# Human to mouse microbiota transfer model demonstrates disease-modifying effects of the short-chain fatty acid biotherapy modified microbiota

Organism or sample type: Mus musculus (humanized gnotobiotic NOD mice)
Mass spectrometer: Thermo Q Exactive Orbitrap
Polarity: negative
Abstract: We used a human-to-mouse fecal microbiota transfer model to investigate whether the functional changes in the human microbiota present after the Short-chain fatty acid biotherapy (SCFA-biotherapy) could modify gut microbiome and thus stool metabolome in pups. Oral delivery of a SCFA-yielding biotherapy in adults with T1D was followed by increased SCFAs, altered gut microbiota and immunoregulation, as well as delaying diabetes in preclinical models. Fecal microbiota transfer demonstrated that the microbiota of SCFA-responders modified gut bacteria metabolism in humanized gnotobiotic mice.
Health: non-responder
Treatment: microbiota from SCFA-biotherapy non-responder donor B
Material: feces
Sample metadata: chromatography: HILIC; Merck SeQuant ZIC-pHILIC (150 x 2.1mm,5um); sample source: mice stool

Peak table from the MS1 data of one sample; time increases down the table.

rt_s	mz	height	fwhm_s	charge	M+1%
928	434.2140	5.5e5	22	-	-
928	274.1516	5.5e5	16	-	-
929	166.0143	1.0e6	20	-	-
929	258.0382	3.0e5	15	-	-
929	459.1720	2.9e5	35	-	-
930	214.0485	1.4e6	14	-	-
930	252.0543	9.6e5	28	-	-
930	274.1044	9.1e5	26	-	-
930	356.0988	5.3e5	16	-	-
930	206.9966	5.2e5	25	-	-
930	351.0386	4.5e5	26	-	-
930	274.0559	3.7e5	20	-	-
930	366.1052	2.7e5	15	-	-
931	260.0885	1.2e6	21	1	12
931	165.0555	6.5e5	23	-	-
931	337.0941	4.9e5	19	-	-
931	103.0399	2.7e5	23	-	-
931	380.1190	2.5e5	30	-	-
932	237.0072	5.7e5	17	-	-
932	338.0910	5.0e5	16	-	-
933	304.0881	5.4e5	15	-	-
933	264.0512	2.8e5	19	-	-
934	402.1033	1.1e6	21	1	21
934	272.0770	6.7e5	26	-	-
934	246.1456	5.6e5	16	-	-
935	90.9712	1.5e6	4	-	-
935	277.0692	9.6e5	15	-	-
935	281.1252	8.2e5	14	-	-
935	208.0283	4.2e5	16	-	-
935	279.0672	3.1e5	16	-	-
936	336.0932	1.5e6	29	-	-
936	189.0515	1.1e6	18	-	-
936	263.0755	4.2e5	21	-	-
936	681.2075	3.0e5	16	-	-
936	375.1525	2.9e5	15	-	-
936	173.0927	2.8e5	16	-	-
937	308.0985	1.2e6	21	1	14
937	366.0494	1.0e6	28	1	12
937	450.1997	3.2e5	16	-	-
937	416.2140	3.0e5	16	-	-
937	178.0719	2.7e5	22	-	-
937	182.0127	2.4e6	15	-	-
937	193.0351	6.9e5	18	-	-
937	301.1039	4.4e5	35	-	-
937	334.1260	3.5e5	15	-	-
937	203.1035	2.5e5	24	-	-
938	171.0409	1.8e6	15	-	-
938	273.1451	1.1e6	17	-	-
938	270.0611	3.7e5	23	-	-
939	257.1254	1.1e6	15	1	12
939	207.0157	6.0e5	15	-	-
939	317.1472	5.1e5	16	-	-
939	575.1814	3.2e5	30	-	-
940	336.1490	7.4e5	21	1	20
940	148.0614	7.1e5	16	-	-
940	229.0824	4.4e5	16	-	-
941	203.0671	7.2e5	29	-	-
941	347.0966	2.5e5	16	-	-
942	167.0348	2.6e6	16	1	8
942	301.1512	1.9e6	28	1	13
942	390.1279	3.2e5	17	-	-
943	294.0829	2.5e6	22	1	10
943	251.0558	5.3e5	16	-	-
943	444.1813	4.4e5	25	-	-
943	275.0665	3.9e5	16	-	-
945	322.1141	8.1e5	19	1	18
945	210.0518	4.6e5	13	-	-
945	222.0773	3.8e5	15	-	-
945	473.1497	3.5e5	47	-	-
945	346.0555	2.7e5	19	-	-
946	443.1777	2.0e6	29	-	-
946	389.1240	1.4e6	23	-	-
946	315.1310	4.5e5	27	1	21
946	194.0582	4.3e5	19	-	-
946	314.1439	3.7e5	23	-	-
946	284.0892	2.5e5	14	-	-
946	260.0232	2.4e5	20	-	-
947	296.0884	1.8e6	26	1	14
947	129.0192	9.8e5	27	-	-
947	295.0669	3.6e5	18	-	-
947	223.0456	3.5e5	17	-	-
947	404.1297	2.9e5	22	-	-
947	300.0713	2.4e5	35	-	-
947	266.0880	1.0e6	17	-	-
947	163.0398	3.1e5	16	-	-
948	313.1401	2.2e6	26	-	-
948	210.9917	1.5e6	13	1	6
948	259.0820	9.1e5	22	-	-
948	154.0509	6.7e5	17	-	-
948	356.1196	4.4e5	17	-	-
948	365.1196	3.3e5	34	-	-
948	209.0124	3.0e5	15	-	-
948	134.0471	2.6e5	25	-	-
949	405.1144	2.0e6	19	1	20
949	479.1984	4.2e5	47	-	-
949	232.0456	3.3e5	20	-	-
949	333.0595	2.6e5	15	-	-
949	345.1778	2.5e5	15	-	-
949	181.0505	2.5e5	17	-	-
951	369.1659	8.8e5	16	1	25
951	365.0991	2.9e5	17	-	-
952	131.0824	2.5e6	14	1	5
952	321.1304	8.8e5	32	1	17
952	196.0704	4.2e5	13	-	-
952	367.0871	3.6e5	17	-	-
953	212.0441	3.3e5	15	-	-
954	349.1612	1.3e6	48	-	-
954	145.0141	9.7e5	33	-	-
954	315.0708	5.0e5	25	-	-
954	241.0022	3.1e5	21	-	-
954	468.1484	3.0e5	26	1	27
954	446.1888	2.4e5	24	-	-
955	104.0352	1.7e6	14	-	-
955	230.0667	7.4e5	16	-	-
955	228.0625	3.9e5	29	-	-
956	342.1122	3.0e5	59	-	-
956	108.0423	2.8e5	11	-	-
957	363.0915	4.6e5	38	-	-
957	273.1572	4.1e5	14	-	-
957	290.0976	3.1e5	21	-	-
957	382.0926	2.8e5	21	-	-
957	368.1578	2.5e5	17	-	-
958	299.0986	5.0e5	25	-	-
958	579.1343	4.7e5	62	-	-
958	432.1987	3.6e5	18	-	-
959	218.0126	9.6e5	16	-	-
959	181.0140	4.2e5	23	-	-
959	293.1353	3.6e5	15	-	-
959	195.0297	3.2e5	18	-	-
960	289.0926	2.3e6	24	-	-
960	182.0090	3.5e5	19	-	-
961	282.0647	5.8e5	30	-	-
961	219.0621	4.2e5	23	-	-
961	160.0250	4.0e5	18	-	-
961	305.1350	3.0e5	22	-	-
961	255.0721	2.6e5	25	-	-
962	228.1715	8.4e5	22	-	-
962	201.0516	4.4e5	26	-	-
962	419.1310	4.1e5	43	-	-
962	286.0786	3.3e5	101	-	-
962	484.1669	2.7e5	35	-	-
963	391.1715	5.0e5	18	1	26
963	204.9810	5.0e5	75	-	-
963	373.1599	3.1e5	16	-	-
965	231.1348	4.6e5	16	-	-
965	239.0340	4.1e5	15	-	-
965	208.0614	2.4e5	32	-	-
966	246.0729	4.4e5	16	-	-
966	269.1140	2.4e5	16	-	-
967	271.1034	1.4e6	16	1	13
967	265.0563	7.8e5	16	-	-
967	432.1732	6.5e5	24	-	-
968	216.1351	1.7e6	17	1	9
968	232.0283	9.5e5	18	-	-
968	291.0720	7.6e5	18	-	-
968	289.1392	7.6e5	19	1	16
968	244.1413	6.9e5	17	-	-
968	255.0507	5.8e5	25	-	-
968	240.0182	5.0e5	18	-	-
968	255.1348	2.9e5	19	-	-
968	388.1832	2.4e5	21	-	-
969	286.0601	8.2e5	16	1	10
969	281.1254	4.3e5	15	-	-
969	258.0613	4.1e5	24	-	-
969	157.0141	3.0e5	17	-	-
969	205.0351	2.9e5	35	-	-
969	226.0469	2.6e5	16	-	-
969	116.0174	2.5e5	16	-	-
970	240.0510	4.4e5	19	-	-
970	293.0459	3.0e5	18	-	-
970	221.0123	2.8e5	13	-	-
971	321.0871	4.8e5	19	-	-
971	243.0620	2.5e5	22	-	-
972	327.1558	1.2e6	14	-	-
972	340.1249	4.2e5	127	-	-
972	259.1294	3.5e5	13	-	-
973	284.0233	3.2e5	15	1	23
974	132.0665	1.1e6	13	-	-
974	336.1675	3.4e5	16	-	-
974	145.0616	3.4e5	17	-	-
975	307.1143	3.9e5	21	-	-
976	167.9970	1.0e6	13	-	-
976	403.2198	2.8e5	15	-	-
977	333.0819	1.2e6	21	-	-
977	379.0640	6.0e5	29	-	-
978	461.1883	9.9e5	68	-	-
979	430.1013	3.0e5	25	-	-
979	421.1396	2.7e5	19	-	-
981	332.1461	8.3e5	19	-	-
981	259.1411	4.1e5	15	-	-
982	398.1923	2.7e5	16	-	-
982	230.0302	7.9e5	17	-	-
982	247.0304	3.7e5	14	-	-
983	433.1815	1.3e6	25	1	26
983	300.0123	3.1e5	15	-	-
983	168.0300	3.1e5	20	-	-
984	262.0565	2.7e6	17	1	12
984	293.0992	6.6e5	26	-	-
984	287.1351	4.3e5	18	-	-
984	437.1409	3.5e5	17	-	-
